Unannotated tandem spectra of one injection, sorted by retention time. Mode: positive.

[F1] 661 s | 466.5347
- 141.0868:4
- 158.9557:3
- 179.1180:4
- 182.8909:4
- 184.8855:3
- 214.2539:4
- 226.9584:4
- 228.7611:4
- 244.8416:4
- 261.1754:3
- 265.9284:3
- 270.3101:5
- 398.2325:3
- 462.2595:4
- 464.2025:4
- 464.5245:3
- 466.5327:100

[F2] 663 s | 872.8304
- 158.9637:25
- 204.9810:9
- 226.9507:100
- 227.9486:15
- 294.9367:9
- 325.2008:12
- 362.9295:26
- 369.2274:9
- 403.0583:8
- 421.8247:8
- 430.9090:24
- 457.2570:8
- 481.5632:9
- 488.8105:8
- 522.6299:9
- 533.2474:8
- 534.8448:8
- 541.8967:11
- 562.1019:10
- 566.8853:21
- 592.2653:10
- 592.3351:11
- 593.2679:11
- 594.2717:16
- 608.8900:9
- 654.4438:8
- 682.9922:8
- 702.8575:16
- 703.8663:11
- 777.7911:10
- 793.9663:9
- 807.2004:8
- 826.6558:8
- 866.8004:10
- 868.5534:10
- 869.8737:8

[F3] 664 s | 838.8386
- 94.1125:8
- 102.9959:11
- 158.9599:8
- 200.9973:9
- 208.9846:7
- 216.9193:7
- 226.8927:11
- 226.9509:100
- 264.2663:7
- 284.9997:7
- 297.1763:7
- 301.8990:7
- 362.9311:11
- 364.9307:7
- 430.9123:24
- 431.9122:7
- 441.3243:7
- 498.8949:11
- 550.7604:9
- 566.8853:39
- 567.8969:12
- 588.4532:7
- 610.3659:7
- 634.8714:20
- 702.8633:61
- 703.8820:10
- 770.8525:15
- 774.6873:18
- 775.6802:9
- 800.0256:7
- 806.5693:7
- 823.7363:8
- 834.8960:7
- 835.5842:12
- 836.6025:14
- 838.8376:9

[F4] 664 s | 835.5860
- 158.9637:19
- 170.1654:12
- 226.9507:100
- 227.9540:7
- 246.1672:7
- 258.8963:8
- 278.1830:7
- 289.1713:8
- 305.2142:10
- 341.8961:8
- 362.9207:21
- 363.1800:9
- 363.9314:8
- 394.2413:9
- 423.0080:7
- 430.9109:47
- 431.9178:7
- 441.3081:8
- 464.5437:9
- 498.9015:15
- 528.0234:8
- 556.7641:8
- 566.8859:48
- 570.3109:8
- 583.1205:8
- 634.8759:33
- 635.8851:13
- 643.5693:8
- 676.8441:9
- 702.8649:20
- 703.8463:8
- 766.6649:8
- 770.8479:20
- 832.6201:9
- 833.3094:9
- 835.5859:17

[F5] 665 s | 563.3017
- 90.9782:8
- 158.9645:35
- 202.1023:7
- 226.9079:10
- 226.9502:100
- 227.9554:8
- 270.3156:7
- 294.9409:27
- 294.9813:12
- 313.2785:9
- 342.1503:7
- 346.1158:8
- 356.7720:9
- 362.9253:78
- 362.9944:8
- 427.2023:7
- 430.0167:7
- 430.9125:52
- 431.9753:8
- 447.2158:7
- 461.2258:8
- 463.2408:7
- 498.8864:10
- 505.2962:7
- 507.5850:8
- 521.2175:7
- 526.4700:7
- 534.0460:11
- 534.2484:7
- 535.2797:12
- 537.2890:10
- 554.8436:7
- 560.5206:8
- 561.2852:9
- 561.3982:8
- 563.3041:91

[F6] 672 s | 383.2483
- 103.9536:7
- 107.9649:7
- 130.9699:8
- 132.9867:7
- 146.1122:7
- 167.0384:8
- 169.9682:8
- 175.0393:6
- 189.0698:9
- 193.0654:10
- 202.0457:7
- 203.0824:7
- 228.0755:6
- 237.0995:6
- 240.0785:6
- 242.0903:7
- 245.1331:8
- 247.1238:6
- 256.1151:13
- 256.2712:7
- 258.1290:8
- 259.1523:14
- 260.1507:8
- 285.1510:6
- 296.3330:6
- 315.2079:17
- 315.2542:7
- 317.2043:13
- 340.3045:7
- 342.2205:100
- 342.6732:8
- 342.9782:6
- 343.2227:17
- 344.2208:41
- 345.2181:11
- 381.2885:9

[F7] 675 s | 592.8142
- 158.9689:4
- 182.8918:4
- 184.8884:3
- 186.8864:5
- 235.1246:3
- 250.8905:3
- 252.8798:6
- 276.9175:4
- 283.2697:5
- 296.3272:4
- 312.3466:3
- 320.8887:4
- 340.3663:3
- 366.3556:3
- 388.8523:6
- 441.2138:15
- 442.2256:3
- 453.8997:3
- 456.8482:3
- 456.9112:3
- 481.7586:3
- 485.0537:4
- 493.1088:3
- 497.2805:100
- 498.2836:27
- 499.2881:6
- 506.5872:4
- 515.2838:5
- 524.8106:4
- 553.3423:17
- 554.3442:13
- 589.3894:9
- 589.4409:4
- 590.3997:6

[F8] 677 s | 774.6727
- 158.9654:8
- 226.9482:52
- 294.9381:8
- 295.8630:9
- 342.9081:7
- 362.9251:13
- 367.2071:7
- 372.1667:8
- 420.9219:8
- 430.9147:13
- 432.9113:7
- 494.5541:13
- 496.5636:9
- 498.8976:14
- 499.9044:9
- 515.3662:8
- 522.5988:7
- 566.8919:7
- 569.8819:7
- 570.4379:7
- 572.5886:9
- 594.2745:9
- 598.4497:10
- 608.8740:17
- 634.8752:7
- 635.8757:11
- 641.1516:7
- 653.8688:8
- 702.8699:8
- 707.6481:7
- 712.1876:9
- 771.8709:6
- 772.6211:7
- 774.6677:100

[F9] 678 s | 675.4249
- 146.1146:6
- 147.1279:11
- 158.9655:7
- 167.0637:8
- 184.8852:8
- 226.9455:15
- 270.9795:7
- 278.1492:6
- 309.1694:7
- 334.8694:8
- 336.9189:6
- 362.9254:4
- 394.2878:6
- 401.9484:8
- 404.8987:8
- 430.9120:7
- 438.3013:8
- 448.9064:6
- 473.8289:12
- 507.3635:7
- 511.7893:7
- 519.4091:8
- 540.8890:7
- 542.8842:7
- 559.2603:8
- 573.2079:8
- 591.8704:7
- 607.4520:6
- 617.3373:8
- 672.6349:11
- 673.6297:5
- 675.4176:100

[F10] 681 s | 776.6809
- 106.9479:8
- 149.1254:8
- 158.9609:7
- 200.9496:8
- 226.9501:43
- 228.9512:8
- 240.2391:10
- 252.8735:9
- 256.1472:8
- 311.1158:10
- 327.1611:10
- 329.2380:9
- 355.2774:11
- 434.9963:7
- 435.8685:10
- 441.2914:8
- 446.3776:7
- 481.8315:10
- 494.5271:8
- 494.5664:8
- 495.5634:7
- 498.8972:8
- 505.1845:7
- 505.7707:7
- 512.8002:8
- 568.9055:8
- 641.8393:7
- 645.4835:18
- 646.4817:7
- 676.7827:8
- 745.5843:10
- 772.8782:15
- 773.3504:12
- 774.6724:100
- 774.8690:10
- 776.6716:15

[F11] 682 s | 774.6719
- 135.0587:9
- 158.9620:17
- 162.9969:7
- 222.1965:8
- 226.9507:36
- 227.9547:6
- 259.1321:7
- 320.0411:8
- 362.9260:18
- 363.9428:8
- 381.4652:7
- 401.1895:10
- 430.9111:20
- 431.9192:7
- 434.9192:8
- 447.9030:7
- 481.3223:8
- 494.5696:7
- 498.8996:16
- 515.8942:7
- 522.6135:8
- 523.6103:7
- 566.8939:10
- 575.1294:8
- 605.2510:7
- 639.4338:8
- 654.5455:9
- 676.8734:7
- 678.4070:7
- 694.9874:7
- 707.4680:8
- 744.8700:10
- 755.5277:9
- 771.5151:7
- 772.3612:7
- 774.6779:100

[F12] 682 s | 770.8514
- 125.0907:10
- 129.9835:8
- 148.8369:7
- 158.9668:12
- 226.9525:100
- 227.9627:7
- 228.9612:7
- 253.8661:8
- 263.1231:7
- 294.9422:7
- 298.9131:9
- 312.3153:9
- 362.9261:26
- 417.0123:12
- 430.9157:34
- 431.9151:12
- 489.8837:7
- 498.7340:7
- 498.8977:43
- 499.9015:11
- 520.5905:10
- 522.6294:9
- 536.7747:9
- 542.7491:8
- 559.3867:8
- 566.8842:25
- 634.8806:12
- 635.8719:11
- 636.7088:8
- 636.8695:9
- 701.6625:8
- 702.8719:11
- 728.9529:8
- 734.0238:9
- 767.6611:9
- 769.1398:9

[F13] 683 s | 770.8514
- 158.9634:21
- 175.0347:7
- 216.9288:6
- 226.9514:100
- 227.9549:8
- 228.9608:9
- 242.9279:6
- 263.1295:7
- 277.1790:7
- 294.9365:9
- 320.8671:6
- 345.1878:6
- 362.8702:7
- 362.9240:17
- 371.1596:6
- 375.8911:8
- 430.9083:22
- 431.9053:6
- 437.2043:7
- 438.8414:7
- 460.3463:6
- 473.0649:6
- 497.3117:6
- 498.7508:6
- 498.9011:61
- 502.1749:6
- 566.8885:31
- 576.9244:7
- 582.0031:6
- 634.8762:24
- 657.4041:6
- 702.8659:9
- 722.6992:8
- 759.2510:7
- 767.0587:6
- 770.8415:15

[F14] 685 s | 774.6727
- 111.1304:22
- 155.0869:22
- 158.9814:100
- 160.9921:20
- 226.9770:86
- 227.9812:16
- 242.9511:24
- 251.1508:20
- 265.3000:26
- 270.9646:32
- 289.1361:20
- 361.0017:20
- 362.9706:23
- 363.2668:19
- 371.2184:21
- 378.8753:19
- 419.2697:22
- 420.9098:21
- 430.9606:42
- 432.9599:21
- 460.8847:24
- 473.0355:21
- 498.9625:50
- 500.9494:24
- 523.6859:22
- 540.3447:21
- 566.9468:19
- 634.9323:20
- 664.8588:27
- 673.6746:19
- 702.9548:14
- 713.3724:25
- 737.0912:33
- 771.6972:16
- 771.8779:20
- 772.9498:19

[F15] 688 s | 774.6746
- 158.9627:12
- 175.0321:6
- 200.9556:7
- 226.9491:41
- 227.9559:7
- 234.2036:7
- 271.1186:6
- 294.9413:7
- 362.9321:25
- 430.9203:15
- 431.9142:10
- 434.8727:7
- 437.1710:6
- 445.1315:6
- 498.8992:10
- 499.8969:6
- 503.3798:6
- 506.1836:7
- 522.5601:6
- 522.5988:6
- 523.3430:7
- 566.8942:10
- 568.8895:6
- 593.8314:8
- 634.8781:5
- 635.8907:7
- 639.3721:10
- 704.6137:7
- 709.7873:6
- 770.8373:9
- 771.4832:4
- 771.5991:4
- 772.8698:6
- 774.6698:100

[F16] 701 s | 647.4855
- 138.0288:8
- 167.0650:6
- 171.1518:7
- 212.0613:6
- 226.9516:10
- 230.9352:6
- 242.9247:6
- 247.1267:8
- 334.2507:8
- 335.2567:7
- 336.2648:10
- 362.9160:13
- 394.2703:12
- 407.2704:10
- 409.2643:6
- 447.9116:7
- 477.3551:8
- 478.3593:13
- 507.3686:7
- 508.7899:6
- 515.8860:7
- 518.3951:7
- 529.3835:6
- 530.4056:9
- 547.3971:8
- 550.3743:7
- 559.3979:40
- 560.3993:11
- 561.7573:7
- 592.8051:8
- 629.4781:29
- 630.4908:15
- 631.4949:8
- 644.6006:9
- 645.4854:8
- 647.4882:100

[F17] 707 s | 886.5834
- 136.0499:8
- 158.9774:8
- 226.9483:27
- 265.9566:8
- 304.7728:8
- 310.9189:7
- 340.0475:7
- 457.2541:9
- 485.2216:7
- 505.2422:7
- 515.2338:7
- 517.4481:7
- 531.2343:42
- 532.2372:12
- 540.6665:7
- 548.2619:7
- 549.2377:7
- 558.2285:7
- 559.2432:20
- 591.2584:100
- 592.2620:29
- 593.2513:13
- 594.2820:9
- 599.0697:9
- 609.2748:10
- 610.2882:7
- 647.7773:7
- 746.6764:7
- 817.7664:7
- 827.5613:11
- 869.5580:45
- 869.6877:7
- 869.7823:8
- 870.5558:38
- 871.5607:14
- 886.5892:11

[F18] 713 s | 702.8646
- 90.9763:6
- 116.0503:8
- 158.9626:41
- 203.0654:7
- 220.1382:7
- 223.0923:8
- 226.9499:100
- 226.9887:6
- 227.9485:11
- 236.9738:5
- 294.9370:7
- 362.9241:33
- 417.2315:7
- 420.8658:6
- 430.9134:94
- 434.8466:7
- 474.3935:6
- 478.5425:8
- 496.3254:6
- 498.8979:28
- 520.8039:6
- 522.6451:6
- 556.3425:6
- 560.7642:6
- 566.8891:14
- 567.8801:10
- 569.3772:9
- 592.2787:6
- 633.5407:6
- 658.7451:6
- 698.9987:7
- 699.4565:8
- 699.4934:6
- 699.7513:6
- 700.7689:6
- 700.8153:8

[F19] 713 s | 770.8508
- 158.9614:29
- 200.9551:6
- 225.0557:5
- 226.9510:100
- 227.9523:5
- 235.1268:6
- 294.9413:6
- 310.9260:9
- 355.2509:5
- 362.9237:20
- 366.8992:5
- 430.3798:5
- 430.9111:23
- 431.9119:5
- 446.9241:5
- 493.3810:6
- 498.9008:18
- 500.8907:6
- 503.0748:5
- 516.2897:7
- 554.3679:6
- 560.5176:6
- 566.8860:20
- 567.8952:10
- 632.4869:6
- 634.8719:22
- 635.8753:8
- 636.8986:5
- 653.1632:5
- 693.8250:6
- 694.7585:7
- 703.8852:5
- 728.5035:6
- 767.7347:6
- 768.5574:5
- 768.6780:5

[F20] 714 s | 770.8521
- 158.9615:12
- 191.0660:5
- 224.1098:5
- 226.9499:100
- 226.9913:7
- 227.9569:7
- 228.9657:8
- 239.0892:5
- 266.1394:6
- 294.8063:5
- 294.9340:9
- 296.9907:6
- 299.1934:5
- 362.9269:18
- 430.3047:5
- 430.7177:5
- 430.9123:26
- 431.9208:6
- 494.5702:5
- 498.9020:22
- 499.8997:11
- 500.0206:5
- 500.9021:4
- 502.2484:6
- 525.7384:5
- 566.8920:15
- 567.8958:9
- 570.8426:6
- 604.3856:5
- 631.4873:5
- 634.8681:20
- 702.8540:6
- 705.4532:5
- 754.6860:5
- 767.4847:5
- 767.7224:5

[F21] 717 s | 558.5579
- 158.9611:8
- 217.0898:9
- 226.9516:24
- 274.1351:9
- 283.3394:10
- 312.8774:9
- 352.9030:7
- 362.9258:9
- 422.8739:6
- 434.2332:10
- 441.3377:11
- 519.2389:8
- 555.3197:7
- 555.8479:13
- 556.3588:14
- 558.5623:100

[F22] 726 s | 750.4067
- 158.9684:7
- 175.0343:7
- 226.9502:9
- 259.1374:6
- 263.1675:7
- 264.2632:8
- 284.2310:7
- 285.2520:7
- 333.0736:7
- 378.8867:8
- 412.9252:8
- 430.8797:8
- 462.9495:6
- 472.9079:6
- 480.5520:6
- 494.5637:6
- 516.9232:7
- 523.5239:7
- 615.5897:9
- 653.3008:9
- 682.6149:6
- 685.4321:6
- 685.6110:10
- 693.3434:14
- 695.3802:7
- 696.3541:10
- 704.3397:7
- 709.3786:100
- 710.3867:42
- 711.3772:49
- 712.3806:19
- 713.3765:12
- 746.8492:9
- 747.8544:10
- 748.4890:9
- 748.6578:7

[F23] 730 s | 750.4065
- 226.9491:4
- 709.3805:100
- 710.3843:42
- 711.3806:47
- 712.3806:22
- 713.3845:4
- 750.4102:4

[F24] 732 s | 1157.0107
- 226.9483:7
- 362.9289:7
- 431.9182:3
- 434.9455:3
- 488.4367:3
- 494.5625:100
- 495.5674:34
- 495.6774:3
- 496.5710:8
- 498.9034:3
- 500.9201:3
- 855.3135:3
- 923.3219:4
- 1085.3141:4
- 1157.0115:11

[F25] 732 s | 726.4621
- 685.4337:100
- 686.4369:45
- 687.4409:12

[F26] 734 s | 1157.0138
- 226.9505:11
- 430.9150:6
- 492.5482:3
- 494.4425:3
- 494.5643:100
- 495.5684:48
- 496.3917:3
- 496.5729:5
- 497.5942:3
- 498.8977:14
- 1008.7778:3
- 1027.5063:3
- 1157.0043:11

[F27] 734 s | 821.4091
- 90.9763:7
- 105.0706:7
- 124.8987:6
- 132.9889:7
- 156.1030:6
- 157.0394:5
- 157.0862:7
- 157.1416:8
- 158.0236:6
- 158.1187:6
- 161.1065:18
- 162.1216:12
- 163.1244:12
- 226.9500:6
- 252.8669:5
- 297.9832:6
- 319.2352:9
- 320.8625:6
- 378.9096:8
- 448.9249:9
- 495.2704:7
- 512.2543:6
- 517.9551:8
- 523.0135:5
- 550.8772:7
- 556.7790:7
- 591.2617:6
- 685.2117:9
- 685.4371:100
- 686.4363:56
- 687.4442:14
- 709.3796:5
- 727.4507:6
- 782.7357:7
- 785.6061:6
- 819.5723:7

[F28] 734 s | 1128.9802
- 221.0960:4
- 226.9516:11
- 291.1547:3
- 362.9220:10
- 462.8546:6
- 466.5318:100
- 467.5365:30
- 468.5387:4
- 469.5418:4
- 600.8783:3
- 603.2713:3
- 685.4359:3
- 690.5624:3
- 702.8398:3
- 777.8043:4
- 1024.7010:4
- 1097.9282:3
- 1128.9733:7

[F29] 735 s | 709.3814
- 226.9534:7
- 243.9455:4
- 301.1867:5
- 345.1642:4
- 361.1221:4
- 378.9054:8
- 402.2243:5
- 429.2073:5
- 439.1995:17
- 467.2583:4
- 494.5615:5
- 495.2657:39
- 496.2670:16
- 496.3247:4
- 551.3290:22
- 552.3250:7
- 607.3865:15
- 608.3906:5
- 633.4146:5
- 641.1372:6
- 663.4513:100
- 664.4532:48
- 664.6063:5
- 664.7141:5
- 665.4573:10
- 669.4538:6
- 671.4637:4
- 687.4531:9
- 705.4251:11
- 705.5118:8
- 706.1414:5
- 706.4365:5
- 707.1356:5
- 707.4715:5
- 707.5293:5
- 709.3713:8

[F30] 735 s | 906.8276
- 158.9638:11
- 226.9497:100
- 241.1031:9
- 243.9455:10
- 249.1538:13
- 251.1510:10
- 294.9357:14
- 316.9205:9
- 362.9251:36
- 430.9108:17
- 447.2812:10
- 466.2607:9
- 494.2678:10
- 503.2421:9
- 521.3030:8
- 523.2589:9
- 537.2506:19
- 538.2551:28
- 538.2989:11
- 539.2538:12
- 565.2395:11
- 566.2543:25
- 582.3224:9
- 607.2532:14
- 625.2601:25
- 625.3325:11
- 626.2623:9
- 634.8668:22
- 636.8104:9
- 685.4293:14
- 686.4446:15
- 702.8618:24
- 770.8517:29
- 838.8330:10
- 903.5685:47
- 904.5638:22

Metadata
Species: Cyanobacteria
Instrument: maXis
Study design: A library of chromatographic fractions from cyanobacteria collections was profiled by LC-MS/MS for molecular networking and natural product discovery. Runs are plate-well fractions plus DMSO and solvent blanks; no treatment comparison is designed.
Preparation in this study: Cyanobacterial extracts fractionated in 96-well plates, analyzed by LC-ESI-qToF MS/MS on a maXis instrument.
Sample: method: LC-ESI-qToF MS/MS, maXis
Dataset: Cyanobacteria
Repository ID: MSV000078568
